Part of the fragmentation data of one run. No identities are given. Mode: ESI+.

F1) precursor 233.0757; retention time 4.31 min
strong (>30%): 233.0760
medium (5-30%): 75.0169 105.0308 118.9188 191.0784 198.0152 215.0247
weak (<5%): 201.9220 204.1351

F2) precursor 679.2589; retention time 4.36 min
strong (>30%): 337.1032 365.1363
medium (5-30%): 338.1036 366.1362
weak (<5%): 175.0315 325.8331 339.1078 360.1461 593.9852 605.1139

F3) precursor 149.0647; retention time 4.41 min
strong (>30%): 105.0331 135.1046
medium (5-30%): 120.0818

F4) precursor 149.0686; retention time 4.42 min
strong (>30%): 105.0340 135.1041
medium (5-30%): 82.1119 89.8642 99.0052 106.8570 134.0986 144.9808

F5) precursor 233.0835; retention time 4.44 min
strong (>30%): 105.0280 132.9625 181.0527 198.9978 209.0608 212.0139 214.9970 215.0210 218.0771

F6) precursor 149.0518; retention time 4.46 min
strong (>30%): 105.0336 135.1035
medium (5-30%): 86.0154 106.0363 109.0865 121.0267 135.9465

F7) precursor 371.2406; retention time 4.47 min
strong (>30%): 371.2375
medium (5-30%): 106.9647 149.0575 164.9344 215.0126 235.1182 261.0059 292.8232 329.1915 330.2058 343.0515 349.2362 368.2099 369.3063

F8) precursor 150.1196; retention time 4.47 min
strong (>30%): 100.9413 105.0358 106.0380 110.0073 110.8509 120.0862 127.0005 135.1028
medium (5-30%): 84.9616 91.0548 100.0255 121.0242 148.1463

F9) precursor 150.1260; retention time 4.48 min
strong (>30%): 150.1276
medium (5-30%): 105.0329 135.1042
weak (<5%): 91.0539 95.0470 96.0389 120.0850 128.0620 132.9654 133.9335 134.1015 136.1041

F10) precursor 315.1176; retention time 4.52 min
strong (>30%): 149.0592
medium (5-30%): 105.0336 150.0655

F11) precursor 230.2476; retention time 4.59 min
strong (>30%): 230.2457
medium (5-30%): 119.0898 155.9874 174.1474 194.0677 212.2380
weak (<5%): 205.1367

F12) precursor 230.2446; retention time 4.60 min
strong (>30%): 230.2469
medium (5-30%): 162.0093 209.0631 212.2350
weak (<5%): 136.0117 154.9384 176.0401

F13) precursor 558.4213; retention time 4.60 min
strong (>30%): 117.0896 142.9468 233.1748 290.9225 291.2137 296.9583 336.3680 337.0947 349.2601 407.2923 464.0301 541.3917 558.4246
medium (5-30%): 172.9567

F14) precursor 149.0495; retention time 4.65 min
strong (>30%): 105.0338 135.1056
medium (5-30%): 105.0102 107.9200 120.9812 121.0152 122.0126 131.0253 141.9708

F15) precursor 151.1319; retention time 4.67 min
strong (>30%): 135.1043 151.1283
medium (5-30%): 90.9050 120.0761 133.0862 136.1046 146.0167

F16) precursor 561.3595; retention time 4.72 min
strong (>30%): 561.3606
medium (5-30%): 82.0298 253.0670 288.9117 337.1057 338.0989 360.0287 392.0918 417.4426 499.7784 500.0860 524.1521 533.1569
weak (<5%): 446.9898

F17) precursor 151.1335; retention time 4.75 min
strong (>30%): 135.1016 151.1308
medium (5-30%): 91.0107 106.0400 119.0645 120.0608 132.0061 134.0989 149.1189

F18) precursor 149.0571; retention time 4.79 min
strong (>30%): 149.0599
medium (5-30%): 105.0309 132.0094 135.1053

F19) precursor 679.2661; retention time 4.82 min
strong (>30%): 337.1035 365.1342
medium (5-30%): 338.1053 366.1382 420.8277
weak (<5%): 188.0263 367.1626 602.9384

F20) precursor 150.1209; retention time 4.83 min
strong (>30%): 135.1038
medium (5-30%): 95.0394 105.0349 120.0818 127.8829 128.0211 134.0985

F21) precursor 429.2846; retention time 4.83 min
strong (>30%): 429.2804
medium (5-30%): 137.0572 141.0897 151.0627 172.9823 205.9926 225.9234 288.9664 350.9861 361.9151 383.9266 385.0115 399.1293 427.2549

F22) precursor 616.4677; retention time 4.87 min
strong (>30%): 83.0249 117.0934 149.0308 175.1372 198.9080 274.9960 337.1262 338.1107 375.1880 441.8510 510.7804 561.2823 569.0560 616.4595

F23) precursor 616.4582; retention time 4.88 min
strong (>30%): 117.0918 118.0938 215.1342 337.0983 545.4641 599.4245 616.4630
medium (5-30%): 117.0097 133.9738 245.9426 429.8832 450.3506 484.6807 525.9716

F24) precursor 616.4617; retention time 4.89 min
strong (>30%): 117.0885 175.1339 616.4672
medium (5-30%): 107.9657 231.1601 233.1705 275.0809 291.2170 300.9751 312.0640 341.8779 368.9922 505.1277 599.4288

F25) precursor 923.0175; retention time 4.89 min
strong (>30%): 247.9332 677.9759 789.9880 923.0083
medium (5-30%): 256.9650 321.9259 337.1073 433.9443 483.0014 543.9588 565.9612 657.9723 788.9750 920.7862

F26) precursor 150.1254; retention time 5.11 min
strong (>30%): 150.1281
medium (5-30%): 135.1027
weak (<5%): 105.0325 120.0757 121.0272 132.0016 132.0768 134.0966 136.1093

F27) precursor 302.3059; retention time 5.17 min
strong (>30%): 302.3028
medium (5-30%): 85.1044 90.9781 106.0853 125.0971 142.9444 180.0106 193.0890 253.0906 272.0493 280.8831 284.2930
weak (<5%): 293.9203

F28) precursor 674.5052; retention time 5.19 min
strong (>30%): 337.1093 365.1351 674.4975
medium (5-30%): 217.0792 218.8977 233.1703 301.3466 380.8198 395.0051 476.8922 488.8083 497.0227 525.0325 671.3355

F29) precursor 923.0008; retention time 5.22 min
strong (>30%): 247.9372 677.9736 789.9949
medium (5-30%): 186.9103 250.9162 293.2544 320.9163 321.9292 337.1031 341.9325 433.9380 565.9600 678.9734 790.9917

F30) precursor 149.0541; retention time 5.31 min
strong (>30%): 135.1030
medium (5-30%): 77.0361 89.0643 105.0355 118.0348 137.0460 142.9296

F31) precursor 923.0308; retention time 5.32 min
strong (>30%): 247.9305 677.9803 789.9877
medium (5-30%): 250.9113 299.9299 321.9252 338.9285 362.9233 453.9501 467.9408 545.9684 565.9687 566.9603 791.0085

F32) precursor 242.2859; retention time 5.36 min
strong (>30%): 242.2820
medium (5-30%): 99.0399 113.1295 142.9310 143.0791 160.9885 177.9725 198.0948 215.0851

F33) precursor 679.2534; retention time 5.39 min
strong (>30%): 337.1034 338.1020 365.1360
medium (5-30%): 164.9343 200.9977 266.8868 285.2935 310.0106 337.0688 366.1390 367.1406 535.9355 612.9413 677.4442

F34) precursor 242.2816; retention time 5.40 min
strong (>30%): 242.2826
medium (5-30%): 197.0030 219.9944 224.8941

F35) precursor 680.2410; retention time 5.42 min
strong (>30%): 337.1034 365.1364
medium (5-30%): 154.0235 366.1383 677.4619
weak (<5%): 309.1296 339.0971 365.0413 365.0808 376.8579 389.0502 578.6341 657.0778 678.4371

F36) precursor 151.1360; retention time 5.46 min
strong (>30%): 135.1037
medium (5-30%): 106.0342 120.0816 136.1092 137.1044

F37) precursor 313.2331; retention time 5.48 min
strong (>30%): 149.0588
medium (5-30%): 105.0341 313.2337
weak (<5%): 105.0159 150.9831 263.9314 285.0970

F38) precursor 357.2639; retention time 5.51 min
strong (>30%): 357.2601
medium (5-30%): 90.9769 105.0230 140.9601 151.0532 161.0248 197.1892 220.9406 243.0165 274.0055 289.9315 298.0141 355.2361 355.2787

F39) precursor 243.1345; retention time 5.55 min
strong (>30%): 243.1341
medium (5-30%): 111.0462 177.9797 191.9395 228.9406
weak (<5%): 140.0685 190.9615

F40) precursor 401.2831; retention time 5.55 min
strong (>30%): 401.2854
medium (5-30%): 103.0173 149.0551 167.0652 210.8925 216.9650 269.1873 278.0602 341.9930 380.8159 383.1885 399.2069 399.3044

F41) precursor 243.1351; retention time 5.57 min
strong (>30%): 243.1366
weak (<5%): 85.1029 90.9741 99.1163 170.1154 213.9798 226.0744

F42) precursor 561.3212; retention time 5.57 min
strong (>30%): 561.3234
medium (5-30%): 160.9815 220.9326 249.1553 288.9306 304.8574 324.8198 337.0710 337.1006 338.1183 359.2098 386.8096 399.1542 515.3206

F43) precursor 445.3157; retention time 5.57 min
strong (>30%): 445.3110
medium (5-30%): 117.9969 178.9976 196.0416 407.0714 413.1588 419.9567 420.9942 426.3334
weak (<5%): 136.9315 254.8699 298.8564 341.1917 443.4254

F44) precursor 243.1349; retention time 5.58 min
strong (>30%): 243.1346
medium (5-30%): 201.0467
weak (<5%): 109.9942 113.0890 143.0715 149.1333 174.8969 197.0013

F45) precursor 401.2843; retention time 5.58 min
strong (>30%): 401.2868
medium (5-30%): 80.9482 95.0449 115.0700 169.0065 171.1336 291.0546 317.2133 339.1119 343.1721 356.9832 376.0886 389.3895 399.3120

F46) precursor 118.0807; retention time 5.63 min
strong (>30%): 76.0752 78.9292 94.9454 100.0739 112.9542

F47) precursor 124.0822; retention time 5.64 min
strong (>30%): 124.0861
medium (5-30%): 80.0526 84.0439 88.9923 116.9718
weak (<5%): 83.0630 105.0301

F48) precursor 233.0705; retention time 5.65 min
strong (>30%): 105.0326 150.9695 164.9214 169.9856 191.9747 197.0074 206.9335 212.0081 215.0213

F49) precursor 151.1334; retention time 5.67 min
strong (>30%): 135.1034 151.1309
medium (5-30%): 95.0828 136.1019 137.1096

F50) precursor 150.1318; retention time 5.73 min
strong (>30%): 135.1035
medium (5-30%): 105.0340 120.0797 136.1075
weak (<5%): 96.0516 106.0378 134.0985

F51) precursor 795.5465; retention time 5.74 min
strong (>30%): 795.5367
medium (5-30%): 142.9519 337.1070 396.8294 656.0319 667.0079 669.8151 740.7783
weak (<5%): 147.0880 311.9159 386.7948 444.8212 501.8823 739.2369

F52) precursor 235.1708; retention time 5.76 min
strong (>30%): 235.1685
medium (5-30%): 83.0855 96.0210 117.9989 135.0981 154.9409 179.0991 193.0504 219.1387 229.1481

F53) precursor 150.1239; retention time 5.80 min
strong (>30%): 150.1267
medium (5-30%): 135.1041
weak (<5%): 80.9482 83.9865 91.0555 105.0313 106.0344 110.0621 120.0811 128.0200 134.0918 136.1089 137.1558 148.1156

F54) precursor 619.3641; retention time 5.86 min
strong (>30%): 619.3707
medium (5-30%): 152.9844 251.9481 272.8621 323.9748 331.9508 337.1077 356.8177 367.1415 370.8437 432.8759 573.3569 574.3990 608.2513

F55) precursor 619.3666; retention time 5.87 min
strong (>30%): 619.3638
medium (5-30%): 206.9185 245.9394 247.9297 288.9215 334.1164 338.1077 347.0318 515.3093 573.3585 592.9808 593.9531 597.0533 597.1687

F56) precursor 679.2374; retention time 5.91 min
strong (>30%): 337.0983 365.1366
medium (5-30%): 226.9479 274.9229 314.9084 338.1088 363.1127 366.1430 416.9447 432.8159
weak (<5%): 82.9430 188.0840 337.2381 408.8531

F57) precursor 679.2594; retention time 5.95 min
strong (>30%): 337.1037 365.1350
medium (5-30%): 135.0003 366.1346
weak (<5%): 215.1299 226.9373 239.0364 253.0368 338.0164 349.1316 367.1356 457.0759 500.7502 677.4556

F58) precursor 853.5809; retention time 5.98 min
strong (>30%): 853.5883
medium (5-30%): 133.1039 186.9157 268.1652 357.2035 460.9927 546.8567 616.6848 783.0226 783.9819 807.7610 808.0012 810.7172 851.3707

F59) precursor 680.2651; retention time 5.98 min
strong (>30%): 337.1036 365.1353
medium (5-30%): 168.1005 172.9754 266.8902 289.8968 303.1122 305.8625 338.1054 366.1373
weak (<5%): 186.9082 264.8789 369.9794 545.8322

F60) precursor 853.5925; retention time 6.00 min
strong (>30%): 853.5844
medium (5-30%): 142.9504 159.1032 337.1090 338.9486 366.1369 372.7752 375.9539 482.7343 552.8123 584.9916 735.2375 763.0035 807.9740

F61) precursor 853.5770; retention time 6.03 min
strong (>30%): 128.9527 289.9296 365.1502 526.7814 606.7034 668.7943 678.1277 701.6880 732.6686 778.5359 786.0002 810.9796 818.0037 820.8090

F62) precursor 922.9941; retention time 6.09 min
strong (>30%): 247.9346 321.9283 453.9575 565.9576 677.9910 678.9837 790.0025
medium (5-30%): 179.9849 341.9415 543.9606 563.9673 675.9860 702.8450 808.0021

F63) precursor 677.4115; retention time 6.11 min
strong (>30%): 337.1059 365.1338 677.4036
medium (5-30%): 224.9781 226.9545 229.1466 338.1047 365.0880 365.1971 366.1403 371.8598 460.8014 519.1765 675.5336

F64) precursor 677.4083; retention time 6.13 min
strong (>30%): 337.1028 365.1374 677.4102
medium (5-30%): 286.9471 289.1712 334.9367 337.0588 351.0953 366.0963 366.1395 367.1373 414.2451 582.3374 632.4077

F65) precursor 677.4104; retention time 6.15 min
strong (>30%): 337.1035 365.1326 677.4070
medium (5-30%): 164.9300 206.9648 338.1119 349.2281 363.8443 365.0359 366.1343 367.9711 631.4142 631.4542 632.4103

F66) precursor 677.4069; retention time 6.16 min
strong (>30%): 337.1064 365.1351 677.4086
medium (5-30%): 128.9534 336.9892 338.1110 365.0960 366.1059 366.1392 405.0425 470.9804 542.9400 606.9066 648.0537

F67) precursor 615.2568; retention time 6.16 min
strong (>30%): 337.1051
medium (5-30%): 254.8936 337.0678 338.1072 390.8821
weak (<5%): 291.1167 360.9761 382.8828 407.9500 414.8669 476.7779 527.9781 557.6907 566.0503

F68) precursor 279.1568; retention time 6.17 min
strong (>30%): 149.0224
medium (5-30%): 80.9460 113.0614 121.0268 130.9294 150.0221 163.0576 205.0955 220.9299 221.1467 223.0150 279.1571

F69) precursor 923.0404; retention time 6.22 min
strong (>30%): 247.9377 451.9514 545.9572 565.9497 677.9836 789.9919
medium (5-30%): 246.9209 319.9373 453.9408 543.9614 657.9714 675.9837 678.9880 808.0012

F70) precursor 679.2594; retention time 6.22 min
strong (>30%): 337.1068 365.1361
medium (5-30%): 338.1165 366.1375 630.8871
weak (<5%): 226.9496 246.0010 271.9720 294.2623 296.8795 336.1754 500.9768 640.7985 677.3940

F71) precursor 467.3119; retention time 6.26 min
strong (>30%): 467.3132
medium (5-30%): 81.0286 101.0909 107.9681 135.1164 149.0549 186.9111 337.0991 338.1075 398.8996 423.0504 425.2098 429.0966 444.5194

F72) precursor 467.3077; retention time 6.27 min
strong (>30%): 467.3109
medium (5-30%): 90.9748 215.1456 217.0174 252.9076 262.9178 279.1147 281.1648 306.8613 319.2320 337.0909 345.1311 396.8746 454.3080

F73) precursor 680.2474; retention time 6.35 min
strong (>30%): 337.1017 365.1368 366.1406
medium (5-30%): 337.0619 338.0994 365.0107 365.0763 535.2999 631.3901 677.4134
weak (<5%): 186.9118 194.9374 259.1086 358.8643

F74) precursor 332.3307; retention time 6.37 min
strong (>30%): 149.0609
medium (5-30%): 107.0713 150.0674 171.0805 186.9266 221.1210 241.2714 256.8579 259.0865 304.9497

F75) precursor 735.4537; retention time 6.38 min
strong (>30%): 735.4512
medium (5-30%): 87.0431 226.9529 240.8919 400.8737 511.3654 631.4032 689.4254 689.4650 733.4958
weak (<5%): 90.9754 266.8807 515.3088 624.7933

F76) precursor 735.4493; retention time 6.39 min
strong (>30%): 735.4480
medium (5-30%): 135.0937 184.0780 226.9472 256.8217 341.1971 365.1505 478.9015 560.7938 625.7247 631.4185 664.7815 689.4393 690.4542

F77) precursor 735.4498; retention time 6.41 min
strong (>30%): 735.4528
medium (5-30%): 82.9463 90.9771 128.9567 168.0773 222.8829 296.9208 414.8408 416.8442 529.7734 591.7624 652.0410 654.8019 733.2902

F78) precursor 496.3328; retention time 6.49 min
strong (>30%): 496.3307
medium (5-30%): 162.0977 169.1969 177.1060 194.9810 220.0134 226.9498 254.1427 306.8748 312.8488 355.2956 416.8738 434.1477 452.8402

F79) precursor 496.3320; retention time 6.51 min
strong (>30%): 496.3309
medium (5-30%): 90.9813 101.0693 117.0932 226.9526 358.8499 494.8175
weak (<5%): 85.1029 156.1033 448.8338 455.0041 470.9392 493.8248 494.3317

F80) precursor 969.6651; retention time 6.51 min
strong (>30%): 969.6636
medium (5-30%): 158.9634 226.9506 287.0858 337.1048 345.2068 356.9129 367.1354 626.9360 634.1842 762.7607 854.2618 965.5940 965.7331

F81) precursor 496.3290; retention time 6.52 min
strong (>30%): 496.3289
medium (5-30%): 158.9656 167.1775 175.1329 226.9607 267.0501 290.9260 337.1156 387.8065 419.3515 443.6595 455.0368 490.7258 493.3133

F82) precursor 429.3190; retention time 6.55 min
strong (>30%): 429.3212
medium (5-30%): 90.9789 202.1023 211.0945 226.9525 244.0950 278.8905 294.8633 312.2907 332.9526 358.9603 359.2162 362.9287 427.2099

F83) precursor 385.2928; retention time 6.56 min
strong (>30%): 385.2913
medium (5-30%): 101.0672 132.9881 204.0932 206.9794 207.0753 324.3263 383.1842

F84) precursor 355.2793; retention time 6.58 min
strong (>30%): 355.2829
medium (5-30%): 90.9753 147.0902 188.9283 218.8792 220.1761 220.9268 274.1798 297.1526 298.3170 331.2921 336.3306 338.3402
weak (<5%): 307.8688

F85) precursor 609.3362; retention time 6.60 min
strong (>30%): 609.3394
medium (5-30%): 142.9229 226.9521 242.8420 254.8732 267.1175 273.0016 289.9969 336.9120 337.1026 466.2833 524.4721 549.0270 607.5480

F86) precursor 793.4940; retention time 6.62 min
strong (>30%): 793.4937
medium (5-30%): 262.0762 355.2898 453.9384 586.8063 649.9312 689.4536 701.4917 747.4962 749.4952 789.5229
weak (<5%): 469.2480 532.8698 681.6246

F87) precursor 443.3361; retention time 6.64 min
strong (>30%): 443.3365
medium (5-30%): 128.9563 317.1912 351.1997
weak (<5%): 158.9468 175.1096 291.1796 344.8629 349.9882 368.9806 378.3048 402.8944 411.2329 441.2903

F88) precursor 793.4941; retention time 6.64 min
strong (>30%): 793.4913
medium (5-30%): 158.9612 226.9042 243.9406 261.8952 288.9574 303.0077 337.1055 479.9437 583.1492 747.4775 748.4753 788.5504 789.5428

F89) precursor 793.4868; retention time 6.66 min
strong (>30%): 793.4902
medium (5-30%): 125.0850 374.9591 735.9247 748.4910
weak (<5%): 87.0426 283.2585 359.9563 433.0259 689.3741 690.4431 723.7473 766.7830 789.6737

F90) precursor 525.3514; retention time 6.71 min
strong (>30%): 525.3505
medium (5-30%): 117.0842 134.9881 154.1245 156.0482 186.1205 186.9121 337.1083 339.1802 345.2296 388.8403 398.9021 471.1062 485.2845

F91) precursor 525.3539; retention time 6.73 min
strong (>30%): 525.3507
medium (5-30%): 117.0889 128.9502 149.0850 164.9252 244.1227 284.8790 334.9484 338.1024 344.2914 356.1773 436.8850 445.8171 509.4052

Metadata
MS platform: maXis
Run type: blank
Study: Danone fermentation study
